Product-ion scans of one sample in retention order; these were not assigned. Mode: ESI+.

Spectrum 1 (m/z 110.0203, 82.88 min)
69.045 11
72.938 4
77.999 53
87.004 100
90.948 3
96.010 4
110.020 7

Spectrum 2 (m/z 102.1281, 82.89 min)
56.965 100
61.008 8
70.013 48
79.018 43
88.023 8
102.128 12

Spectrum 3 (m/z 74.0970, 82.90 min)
56.050 43
57.034 16
57.045 3
74.097 100

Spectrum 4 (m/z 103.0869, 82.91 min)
56.965 83
58.961 17
59.007 4
59.061 100
68.012 4
70.013 14
71.011 7
79.018 19
80.016 8
85.076 4
86.060 4
91.028 4
100.025 4

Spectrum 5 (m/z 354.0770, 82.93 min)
62.982 20
64.978 4
72.081 4
104.008 11
104.993 21
132.987 91
146.019 11
172.034 3
216.024 16
226.068 8
230.138 3
244.078 38
336.065 25
354.076 100

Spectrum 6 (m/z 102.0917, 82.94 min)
56.965 100
61.008 9
70.013 46
79.018 50
88.023 7
102.091 5

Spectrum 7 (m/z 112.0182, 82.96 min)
56.965 4
68.008 3
69.045 8
70.066 5
79.997 12
84.081 3
88.005 6
89.002 100
94.040 5
95.024 27
95.061 4
98.007 22
112.018 7

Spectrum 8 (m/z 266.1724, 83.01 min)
56.965 19
56.968 3
58.961 5
117.078 3
134.033 4
225.042 4
243.052 6
243.090 6
266.172 100

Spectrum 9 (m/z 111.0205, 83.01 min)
56.965 12
60.045 8
68.008 3
78.999 15
79.018 7
83.061 4
88.005 100
97.010 22
111.020 4

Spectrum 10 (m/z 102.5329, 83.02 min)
56.965 100
59.061 7
61.008 6
70.013 32
79.018 43
88.023 9

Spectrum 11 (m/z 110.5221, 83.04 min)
56.965 10
60.045 6
69.045 8
77.999 24
78.999 14
79.018 8
83.061 5
87.004 44
88.005 100
97.010 20

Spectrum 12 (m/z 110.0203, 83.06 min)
69.045 13
72.938 3
77.999 51
87.004 100
90.948 3
96.009 4
110.020 5

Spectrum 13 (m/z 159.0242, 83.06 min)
56.965 25
58.961 66
64.978 6
76.928 14
76.933 58
90.977 51
94.944 13
97.992 88
106.041 9
115.047 18
116.002 62
117.960 100
117.997 18
134.012 24
135.970 16
136.008 22
139.018 14
159.024 9

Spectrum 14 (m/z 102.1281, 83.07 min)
56.965 100
61.008 6
70.013 44
79.018 48
88.024 9
102.128 10

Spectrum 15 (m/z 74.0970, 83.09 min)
56.050 42
57.034 17
57.045 3
74.097 100

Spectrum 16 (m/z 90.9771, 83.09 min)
56.966 21
56.969 16
73.085 100

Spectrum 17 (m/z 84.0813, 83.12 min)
55.055 2
56.050 23
57.053 1
67.055 2
82.065 1
84.081 100

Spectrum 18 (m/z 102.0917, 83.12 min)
56.965 100
61.008 7
70.013 42
79.018 41
88.023 6
102.091 4

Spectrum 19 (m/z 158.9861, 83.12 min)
56.965 21
58.961 57
76.928 18
76.933 51
90.977 48
94.944 15
97.992 79
106.042 10
115.047 21
116.002 59
117.960 100
117.997 13
134.012 21
135.970 13
136.008 17
139.018 16
157.028 7
158.986 10

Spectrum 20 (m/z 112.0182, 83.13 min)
56.965 4
69.045 8
70.066 6
77.013 5
79.997 10
84.081 3
88.005 6
89.002 100
94.040 3
95.024 25
98.007 20
112.018 7

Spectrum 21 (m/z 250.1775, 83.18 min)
56.965 30
58.961 6
84.960 7
120.003 6
126.827 4
134.032 52
136.062 39
140.002 4
148.061 9
160.811 4
164.920 12
186.008 12
224.868 5
227.094 17
232.083 28
245.107 8
250.181 100

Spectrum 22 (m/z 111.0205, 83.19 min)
56.965 12
60.045 5
78.999 12
79.018 8
83.061 3
88.005 100
97.010 19
111.020 4

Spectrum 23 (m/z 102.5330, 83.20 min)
56.965 100
59.061 3
61.008 10
70.013 45
79.018 39

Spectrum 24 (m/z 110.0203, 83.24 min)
69.045 16
69.880 4
72.938 4
77.999 57
87.004 100
96.010 5
110.020 4

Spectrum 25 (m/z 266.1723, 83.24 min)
56.965 23
57.070 3
64.978 5
134.033 4
150.864 3
225.041 5
225.078 4
243.053 16
243.090 13
266.173 100

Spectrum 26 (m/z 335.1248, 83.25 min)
56.965 8
64.978 7
91.055 6
95.943 5
125.905 5
164.919 4
179.943 6
266.899 17
271.159 5
335.124 100

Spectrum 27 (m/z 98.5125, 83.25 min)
55.055 3
56.050 8
56.965 100
57.045 9
58.029 5
58.066 4
70.066 8
71.061 4
81.045 8
82.066 8

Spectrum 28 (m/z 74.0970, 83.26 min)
56.050 42
57.034 16
57.045 3
74.097 100

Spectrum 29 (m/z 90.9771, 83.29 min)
65.039 28
73.084 100

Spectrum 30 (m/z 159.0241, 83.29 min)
56.965 17
58.961 71
64.978 6
76.928 13
76.933 48
90.977 43
94.944 14
97.992 83
106.041 7
115.047 15
116.002 66
117.960 100
117.998 19
134.012 21
135.970 11
136.008 28
139.018 16
159.024 10

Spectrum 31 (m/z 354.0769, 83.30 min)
62.982 15
64.978 4
104.009 8
104.992 24
132.987 86
146.019 10
216.024 15
226.068 9
231.144 3
244.079 37
336.065 21
354.077 100

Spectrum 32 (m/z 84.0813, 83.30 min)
55.055 2
56.050 25
57.053 1
67.055 2
84.081 100

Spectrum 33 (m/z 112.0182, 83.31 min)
56.965 3
69.045 8
70.066 5
79.997 11
84.081 4
88.005 5
89.002 100
94.040 3
95.024 28
98.007 21
112.018 5

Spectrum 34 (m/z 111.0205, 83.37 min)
56.965 12
60.045 7
78.999 15
79.018 7
88.005 100
97.010 18

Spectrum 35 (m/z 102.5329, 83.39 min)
56.965 100
59.061 3
61.008 8
70.013 39
79.018 39
88.023 7

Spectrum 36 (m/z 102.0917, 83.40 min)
56.965 100
61.008 11
70.013 45
79.018 43
88.023 7
102.091 6

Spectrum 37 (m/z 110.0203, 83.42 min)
69.045 11
72.938 4
77.999 55
87.004 100
90.948 4
96.010 4
110.020 4

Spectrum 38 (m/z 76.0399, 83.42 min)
58.029 11
58.066 97
59.037 100
76.040 89

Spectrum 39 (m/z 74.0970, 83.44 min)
56.050 44
57.034 16
57.045 4
74.097 100

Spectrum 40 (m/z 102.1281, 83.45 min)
56.965 100
61.008 6
70.013 32
79.018 42
88.023 7
102.128 10

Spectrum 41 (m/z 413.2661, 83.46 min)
56.965 5
64.978 12
114.147 4
140.959 6
301.758 5
413.264 100

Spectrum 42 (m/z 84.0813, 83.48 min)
55.055 2
56.050 23
57.054 1
67.055 2
84.081 100

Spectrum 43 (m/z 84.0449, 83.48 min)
55.055 4
56.050 69
57.053 5
67.055 5
84.045 100

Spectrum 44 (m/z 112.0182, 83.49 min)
56.966 4
68.008 3
69.045 9
70.066 7
77.013 3
79.997 11
88.005 4
89.002 100
94.040 4
95.024 25
95.061 3
98.007 21
112.018 5

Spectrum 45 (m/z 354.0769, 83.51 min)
62.982 15
72.081 4
81.070 3
104.008 10
104.992 20
132.987 79
144.039 3
146.019 11
172.034 4
216.024 12
226.068 12
244.079 42
336.067 22
354.076 100

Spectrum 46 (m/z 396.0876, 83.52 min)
62.982 22
104.008 12
104.992 38
132.987 13
144.039 11
172.034 8
216.024 39
286.087 4
336.066 100
396.086 51

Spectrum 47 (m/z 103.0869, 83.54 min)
56.965 78
58.066 3
58.961 17
59.007 4
59.061 100
60.045 4
60.056 5
68.012 5
69.972 5
70.013 14
71.011 4
79.018 19
80.016 7
85.076 4
86.060 4
88.024 4
91.028 4

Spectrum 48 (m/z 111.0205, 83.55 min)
56.965 11
60.045 7
78.999 14
79.018 10
88.005 100
97.010 21
111.020 3

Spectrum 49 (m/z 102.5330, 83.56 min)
56.965 100
59.061 9
61.008 11
70.013 35
79.018 40
88.023 4

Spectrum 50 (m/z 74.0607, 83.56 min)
56.050 80
57.034 32
57.045 6
74.061 100

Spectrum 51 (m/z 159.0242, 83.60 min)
56.965 19
58.961 60
76.928 13
76.933 51
90.977 39
94.944 12
97.992 74
106.041 8
115.047 13
116.002 55
117.960 100
117.998 15
134.012 18
135.970 12
136.008 17
139.018 15
157.029 5
159.024 7

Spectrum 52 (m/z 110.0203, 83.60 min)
69.045 11
72.938 4
77.999 50
87.004 100
96.009 4
110.020 5

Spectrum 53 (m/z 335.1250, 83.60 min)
56.965 6
62.982 6
64.978 10
71.095 4
91.055 4
186.926 5
216.923 4
266.899 8
284.191 4
315.293 4
335.124 100

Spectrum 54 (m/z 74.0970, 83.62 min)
56.050 45
57.034 17
57.045 3
74.097 100

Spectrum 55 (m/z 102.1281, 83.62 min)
56.965 100
61.008 9
70.013 43
79.018 49
88.023 6
102.128 10

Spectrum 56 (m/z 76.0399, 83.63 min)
58.029 15
58.066 94
59.037 100
70.962 4
76.040 93

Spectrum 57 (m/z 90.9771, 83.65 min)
65.039 20
73.085 100

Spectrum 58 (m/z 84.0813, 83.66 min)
55.055 2
56.050 23
57.053 2
67.055 2
84.081 100

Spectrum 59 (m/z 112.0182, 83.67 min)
56.966 4
69.045 9
70.066 5
79.997 11
84.081 3
88.005 6
89.002 100
94.040 4
95.024 25
95.060 4
98.007 24
112.018 7

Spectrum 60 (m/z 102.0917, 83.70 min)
56.965 100
61.008 7
70.013 41
79.018 44
88.023 6
102.091 4

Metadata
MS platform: Q Exactive Plus
Method: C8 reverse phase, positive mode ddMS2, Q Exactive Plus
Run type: blank
Study: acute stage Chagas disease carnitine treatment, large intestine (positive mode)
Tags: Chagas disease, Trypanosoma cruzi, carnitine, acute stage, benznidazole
